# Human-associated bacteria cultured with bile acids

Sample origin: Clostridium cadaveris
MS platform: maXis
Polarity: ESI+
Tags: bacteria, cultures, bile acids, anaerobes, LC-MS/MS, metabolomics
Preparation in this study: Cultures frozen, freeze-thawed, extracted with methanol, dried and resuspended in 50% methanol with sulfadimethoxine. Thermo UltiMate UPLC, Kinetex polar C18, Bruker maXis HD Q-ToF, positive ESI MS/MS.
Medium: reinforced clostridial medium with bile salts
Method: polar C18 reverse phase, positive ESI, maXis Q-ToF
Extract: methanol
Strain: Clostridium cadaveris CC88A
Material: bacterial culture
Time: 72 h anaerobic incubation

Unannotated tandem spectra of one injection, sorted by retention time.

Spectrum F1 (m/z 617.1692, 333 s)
mz,intensity
331.9557,139
393.9694,190
413.9748,191
415.9743,178
455.9866,193
475.9943,362
477.9908,403
498.1615,126
540.0085,999
557.1652,905
558.0170,469
558.1636,332
614.1816,193
615.1711,110

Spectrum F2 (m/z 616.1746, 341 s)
mz,intensity
329.9665,31
349.9644,54
393.9767,73
477.9961,42
498.1606,43
540.0060,151
555.1708,54
557.1653,779
558.0129,41
558.1619,193
573.1562,32
574.1606,46
614.1784,80
616.1744,999

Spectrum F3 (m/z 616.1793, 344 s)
mz,intensity
311.0044,36
540.0178,78
557.1638,830
558.0096,53
558.1658,211
560.1664,45
588.1835,34
614.1854,86
616.1782,999

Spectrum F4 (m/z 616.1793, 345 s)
mz,intensity
317.1425,27
352.0308,29
393.9798,34
395.9655,33
475.9809,38
477.9989,27
498.1524,42
540.0016,63
557.1639,488
558.1042,33
558.1666,188
559.1653,57
614.1812,82
616.1801,999

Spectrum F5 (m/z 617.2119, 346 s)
mz,intensity
289.9411,106
309.9528,99
393.9733,162
435.9833,95
455.9795,123
475.9940,243
477.9875,445
540.0068,458
557.1630,999
558.0181,379
558.1652,197
559.1664,117
572.1371,124
614.1702,189

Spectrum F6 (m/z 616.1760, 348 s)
mz,intensity
90.9751,52
355.2325,42
393.9749,42
477.9819,38
499.1553,57
540.0041,118
555.1688,49
557.1633,388
558.0082,43
558.1706,270
559.1639,73
572.1526,46
614.1641,116
616.1754,999

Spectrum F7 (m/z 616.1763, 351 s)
mz,intensity
328.9166,32
393.9694,30
396.8471,39
437.2503,44
477.9927,82
498.1550,30
540.0039,46
555.1760,34
557.1673,659
558.0179,45
558.1617,218
559.1697,39
614.1816,85
616.1765,999

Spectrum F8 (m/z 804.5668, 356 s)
mz,intensity
415.2822,999
416.2855,191
433.2926,170

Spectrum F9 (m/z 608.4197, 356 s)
mz,intensity
195.1376,42
275.2014,51
357.2792,999
358.2821,229
431.2474,144
432.2466,40
449.2592,244
467.2677,160
468.2673,54

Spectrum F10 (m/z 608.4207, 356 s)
mz,intensity
357.2789,999
358.2817,269
359.2870,71
403.2686,50
431.2463,129
432.2529,45
449.2563,179
450.2656,51
467.2693,159
468.2737,47

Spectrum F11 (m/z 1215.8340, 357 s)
mz,intensity
431.2594,42
437.2630,176
823.5410,999
824.5430,489
825.5445,147
829.5542,290
830.5608,69

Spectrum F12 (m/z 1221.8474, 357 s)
mz,intensity
437.2646,545
438.2666,99
823.5407,43
824.5439,171
825.5433,141
826.5457,47
829.5557,999
830.5595,504
831.5634,132

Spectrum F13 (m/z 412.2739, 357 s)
mz,intensity
81.0719,55
133.1041,80
161.1330,144
195.1424,48
207.1406,56
215.1771,53
217.1991,62
247.1673,62
263.2009,70
275.1966,49
301.2178,73
321.2580,75
357.2789,999
358.2825,353

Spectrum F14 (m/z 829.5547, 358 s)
mz,intensity
415.2794,91
437.1933,242
437.2642,999
438.1962,86
438.2721,272
829.5610,125

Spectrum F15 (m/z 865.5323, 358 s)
mz,intensity
80.9482,182
82.9426,46
437.2617,250
438.2729,60
439.2668,42
473.2423,999
474.2467,295
475.2424,290
476.2460,74

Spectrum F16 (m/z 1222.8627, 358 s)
mz,intensity
437.2640,717
438.2623,143
455.2922,73
825.5413,76
829.5565,999
830.5576,448
831.5607,78
832.5635,42

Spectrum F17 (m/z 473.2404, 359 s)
mz,intensity
80.9483,566
82.9464,210
335.1792,97
357.2745,92
413.2284,198
415.2813,999
417.2336,83
418.3345,78
431.2484,131
433.2903,210
437.2587,396
438.2621,186
439.2691,87
449.2543,110

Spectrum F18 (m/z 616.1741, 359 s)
mz,intensity
211.1438,39
383.1722,32
415.2839,45
437.2533,35
449.2558,38
498.1555,89
540.0029,89
556.1740,31
557.1694,349
558.1704,154
560.1852,37
572.1404,48
614.1779,91
616.1743,999

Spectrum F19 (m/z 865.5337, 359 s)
mz,intensity
80.9481,151
415.2822,43
437.2672,222
473.2395,999
474.2452,361
475.2386,252
824.5291,104

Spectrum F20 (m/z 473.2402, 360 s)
mz,intensity
80.9499,999
82.9474,534
95.0864,180
111.0756,161
363.1754,158
415.2834,882
416.2771,408
417.2818,125
431.2406,340
437.2656,899
438.2694,196
449.2614,237
468.2937,158
473.2333,321

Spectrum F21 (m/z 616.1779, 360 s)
mz,intensity
167.1144,26
416.2792,28
437.2679,47
475.9930,32
499.1570,41
540.0180,43
555.1700,46
557.1610,313
558.1691,182
572.1393,36
573.1594,21
585.2069,22
614.1536,22
616.1759,999

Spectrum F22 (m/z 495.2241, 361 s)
mz,intensity
109.1010,186
135.1198,103
212.9284,79
229.1987,83
288.9241,116
301.0964,156
348.8754,120
404.2927,92
414.2428,81
419.2567,103
437.2629,999
438.2654,366
440.7300,135
459.1001,103

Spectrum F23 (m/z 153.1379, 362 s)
mz,intensity
96.0800,87
97.0748,91
108.0775,124
111.0416,71
111.0990,136
123.0941,51
153.1390,999

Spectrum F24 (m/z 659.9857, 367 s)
mz,intensity
106.0513,78
190.9297,63
322.8078,75
388.8657,64
509.0197,79
529.1556,69
544.1827,82
557.1678,327
558.1638,93
570.2338,63
616.1801,999
617.1807,159
618.1799,89
623.6210,60

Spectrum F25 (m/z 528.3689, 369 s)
mz,intensity
173.0882,71
246.9503,81
328.8336,86
362.8684,59
388.0698,73
397.2701,98
399.2831,63
419.3638,61
424.9829,94
432.8093,63
433.1353,81
438.2754,86
489.1965,63
528.3661,999

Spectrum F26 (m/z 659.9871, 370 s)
mz,intensity
128.9588,141
365.0022,127
382.0564,135
521.1473,185
556.1934,135
557.1682,552
558.1508,254
573.1495,157
593.1553,130
616.1735,999
617.1823,712
618.1854,326
619.1153,124
619.1727,226

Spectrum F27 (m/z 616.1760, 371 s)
mz,intensity
413.9764,29
498.1447,39
499.1608,24
539.9863,26
543.1505,40
555.1742,47
556.1705,36
557.1627,574
558.1668,243
559.1603,49
572.1481,30
614.1703,55
616.1755,999

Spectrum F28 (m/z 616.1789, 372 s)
mz,intensity
498.1546,40
540.0020,39
555.1634,26
557.1647,592
558.1662,186
559.1686,70
572.1513,26
614.1766,46
616.1777,999

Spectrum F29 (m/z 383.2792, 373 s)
mz,intensity
121.1025,106
146.9782,83
184.8887,93
222.9487,68
238.0952,61
269.0956,76
271.9327,83
276.8461,68
313.1480,57
319.1352,55
383.2772,999

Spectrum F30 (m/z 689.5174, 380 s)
mz,intensity
158.9759,12
200.9480,17
226.9517,27
264.9274,18
279.0363,12
285.0087,13
304.8204,11
412.9145,12
430.0716,10
437.2001,10
646.1518,15
649.1628,12
672.0553,11
689.5183,999

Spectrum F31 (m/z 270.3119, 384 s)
mz,intensity
184.8810,770
186.2204,687
189.1154,645
209.1121,874
226.2555,999
241.0940,937

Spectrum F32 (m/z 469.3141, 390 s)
mz,intensity
123.1184,64
132.9612,71
135.0002,58
164.9359,69
185.8849,69
195.0422,63
240.9421,66
262.8745,61
307.2458,69
311.2910,102
368.3493,180
369.3638,69
379.3214,69
469.3142,999

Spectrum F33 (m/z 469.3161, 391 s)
mz,intensity
88.0468,64
128.9528,49
184.8893,103
199.9964,45
200.9534,91
225.1691,46
267.7872,60
301.1420,53
308.8394,47
311.2977,43
368.3545,186
398.2690,54
431.2880,85
469.3137,999

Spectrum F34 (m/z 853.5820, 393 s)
mz,intensity
200.9513,230
216.9240,256
235.1006,157
242.9329,121
252.8721,126
310.9379,194
336.9255,186
378.9181,129
416.9040,116
456.8315,188
499.2025,134
666.8540,126
754.7192,191
853.5862,999

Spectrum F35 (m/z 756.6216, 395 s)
mz,intensity
140.0644,675
148.9345,350
158.9619,727
160.0307,350
200.9505,570
226.9516,438
286.9666,350
344.8226,543
430.8936,386
457.0163,394
484.7866,438
616.1798,999
617.1721,517
627.3785,394

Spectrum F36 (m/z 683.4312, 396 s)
mz,intensity
90.9762,101
184.0715,90
216.9129,98
232.9097,80
400.1756,90
426.8414,92
477.2100,84
520.1643,84
521.1431,360
528.8113,88
594.1599,98
608.2274,100
656.1698,260
683.4335,999

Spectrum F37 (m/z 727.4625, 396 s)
mz,intensity
158.9636,392
182.8904,106
184.8897,139
200.1299,128
200.9526,120
226.9565,147
318.9981,117
320.8582,144
321.2350,120
545.0564,120
574.1406,114
577.1477,147
666.4863,114
727.4620,999

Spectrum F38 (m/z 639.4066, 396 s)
mz,intensity
128.9517,110
172.9600,87
206.1215,134
221.1115,172
227.9533,89
257.9676,94
342.8099,80
428.1712,110
437.1849,96
495.3612,99
600.1462,78
616.1937,139
637.1179,99
639.4070,999

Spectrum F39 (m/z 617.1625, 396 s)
mz,intensity
393.9771,70
413.9736,50
455.9948,75
475.9940,91
477.9914,160
498.1537,76
540.0063,254
543.1510,44
555.1680,98
557.1638,999
558.0217,135
558.1670,353
559.1614,59
614.1891,112

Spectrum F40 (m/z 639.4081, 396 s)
mz,intensity
90.9784,85
200.9477,128
211.1002,88
224.8809,62
226.9523,113
236.0563,80
271.0155,62
305.1931,62
368.8882,74
623.3068,84
636.2016,79
636.9052,79
637.1172,80
639.4098,999

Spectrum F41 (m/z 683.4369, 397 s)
mz,intensity
210.0518,71
223.0615,68
352.2126,79
455.1566,88
498.1883,70
521.1390,255
522.1558,150
557.1617,82
592.1732,84
594.1613,156
626.1660,186
656.1685,319
657.1772,130
683.4310,999

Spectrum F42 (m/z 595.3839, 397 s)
mz,intensity
184.8881,181
190.9296,130
200.9532,85
202.8947,106
222.9742,89
252.8777,147
259.1184,89
263.1992,104
286.9132,89
317.1727,102
320.8652,91
457.2209,181
579.5356,128
595.3799,999

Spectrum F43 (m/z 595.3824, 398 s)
mz,intensity
90.9767,146
164.9238,102
184.8908,182
200.9533,323
202.9011,131
252.8787,270
258.0787,105
320.8688,153
342.7888,119
392.8276,105
481.2175,126
554.9438,119
566.3566,105
595.3790,999

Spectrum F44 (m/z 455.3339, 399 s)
mz,intensity
90.9761,19
128.9549,20
139.1530,27
152.0274,27
156.9912,19
184.8882,132
208.1221,19
250.8786,19
273.2101,27
385.1936,27
392.3405,19
437.2780,29
453.3080,18
455.3344,999

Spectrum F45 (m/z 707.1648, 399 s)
mz,intensity
184.0723,250
184.8882,185
279.8969,148
317.2034,152
368.7948,174
430.8463,148
500.8051,148
549.1744,174
562.1561,152
589.1396,181
621.0544,148
678.1575,275
679.1572,166
707.1644,999

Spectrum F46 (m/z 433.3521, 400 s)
mz,intensity
90.9787,999
97.0654,109
158.9614,597
162.9962,106
184.8629,101
184.8908,293
213.0527,129
226.9499,422
250.8871,91
253.8798,94
262.8684,106
295.0929,137
301.2032,116
343.0220,114

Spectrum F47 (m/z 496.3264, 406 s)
mz,intensity
83.0606,93
90.9772,581
158.9660,664
160.0117,102
204.8954,84
223.1196,93
226.9502,446
240.2661,98
312.8314,86
361.2367,177
377.0041,81
435.3429,107
453.2668,130
496.3312,999

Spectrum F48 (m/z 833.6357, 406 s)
mz,intensity
90.9763,58
158.9651,155
184.0748,476
200.9524,89
218.9148,97
226.9498,497
272.9198,62
310.9332,55
336.9329,62
362.9251,51
430.9129,83
477.2330,51
714.4480,56
833.6312,999

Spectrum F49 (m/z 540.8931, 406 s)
mz,intensity
148.9762,71
200.9523,999
226.8682,114
264.2614,74
265.1707,80
265.2769,73
269.8692,65
283.2582,70
310.2824,106
311.2886,86
336.9277,317
501.3152,74
538.2654,82
538.5289,137

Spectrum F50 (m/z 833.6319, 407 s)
mz,intensity
90.9789,52
158.9624,48
184.0748,217
200.9529,47
216.9257,38
226.9520,242
354.8925,35
355.0110,37
362.9238,91
410.2574,38
430.8394,33
431.2399,33
563.3520,43
833.6331,999

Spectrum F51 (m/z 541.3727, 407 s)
mz,intensity
121.0644,84
128.9590,114
184.8897,110
185.8858,105
200.9538,999
226.8763,81
256.2745,73
257.2669,70
267.1988,78
273.1994,94
282.2767,106
397.2422,79
401.2491,68
470.3255,84

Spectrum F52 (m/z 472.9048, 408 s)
mz,intensity
115.0732,85
134.9998,89
158.8794,89
158.9705,83
200.9514,999
216.9226,76
267.0116,76
269.9736,89
289.8399,85
327.1643,87
355.1766,76
440.3423,85
471.1976,85
471.3234,128

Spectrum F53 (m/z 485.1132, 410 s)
mz,intensity
80.9508,63
90.9770,210
128.9550,102
130.0226,69
205.1279,58
240.2367,56
247.9995,63
265.9992,67
301.0906,60
305.1534,98
410.1139,58
420.9815,63
437.2676,154
485.1166,999

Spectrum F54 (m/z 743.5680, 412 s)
mz,intensity
200.9183,121
200.9527,887
216.9249,161
226.9467,161
264.9328,313
268.8676,126
336.9279,854
373.2008,135
404.9177,124
437.1840,131
472.8929,166
634.1366,128
711.7036,117
743.5624,999

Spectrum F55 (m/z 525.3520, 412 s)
mz,intensity
130.9681,69
184.8915,125
197.1326,71
227.2104,73
242.2126,73
252.8794,111
283.2623,95
321.8581,123
383.1216,113
390.8534,85
469.1391,107
493.7647,71
522.6050,184
525.3513,999

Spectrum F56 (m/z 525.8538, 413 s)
mz,intensity
90.9752,139
109.0966,149
120.0824,162
184.8886,239
202.9925,132
252.8745,643
255.0475,132
283.2641,375
342.8983,136
454.9774,184
488.1341,132
522.5841,139
523.3342,126
525.8484,999

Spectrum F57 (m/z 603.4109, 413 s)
mz,intensity
150.0607,90
174.9529,116
200.9525,391
264.9322,90
280.9200,86
281.9062,105
328.9993,77
344.1362,83
352.8282,92
493.1703,83
499.1499,116
588.2469,81
601.4671,226
603.4041,999

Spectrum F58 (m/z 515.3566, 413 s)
mz,intensity
158.9603,161
176.0681,98
184.8893,178
242.9359,127
256.2643,146
283.2645,202
332.8649,108
435.2484,106
460.2549,94
512.5148,122
513.2061,178
513.4187,106
513.5228,106
515.3558,999

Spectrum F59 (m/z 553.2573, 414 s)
mz,intensity
120.9923,37
133.0911,33
184.8857,34
193.0789,35
216.9228,98
254.8966,37
298.3476,32
352.8226,30
367.2571,30
419.1884,46
435.4450,35
437.2624,40
550.6290,118
553.2557,999

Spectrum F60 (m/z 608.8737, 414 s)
mz,intensity
85.0277,73
90.9785,109
129.9557,45
158.9637,57
174.9538,49
200.9519,999
201.9552,79
203.0709,54
209.0291,48
336.9290,216
337.9300,85
355.0697,51
429.0921,57
605.4315,72
